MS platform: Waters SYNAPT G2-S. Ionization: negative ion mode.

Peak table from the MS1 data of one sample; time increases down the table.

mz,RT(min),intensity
207.067,12.21,1.3e2
599.378,12.21,1.3e2
229.144,12.21,1.2e2
171.102,12.21,1.2e2
180.973,12.23,3.3e2
232.924,12.23,3.2e2
238.011,12.23,2.3e2
267.157,12.23,2.1e2
337.162,12.23,1.9e2
208.921,12.23,1.6e2
284.875,12.23,1.3e2
111.082,12.23,1.2e2
174.953,12.29,2.6e2
459.324,12.29,2.6e2
513.308,12.29,1.8e2
161.914,12.29,1.7e2
264.856,12.31,3.3e2
513.301,12.31,2.6e2
332.843,12.31,2.1e2
339.186,12.31,1.9e2
197.991,12.31,1.9e2
479.292,12.31,1.9e2
288.993,12.31,1.9e2
119.947,12.31,1.6e2
112.986,12.33,6.3e2
128.036,12.33,3.3e2
431.186,12.33,1.9e2
216.990,12.33,1.8e2
201.077,12.33,1.5e2
355.284,12.33,1.2e2
369.297,12.33,1.2e2
415.319,12.34,3.5e2
61.988,12.34,1.7e2
178.903,12.34,1.5e2
351.046,12.34,1.3e2
137.892,12.36,2.6e2
911.671,12.36,1.6e2
322.211,12.36,1.0e2
149.996,12.38,4.4e2
920.714,12.38,3.1e2
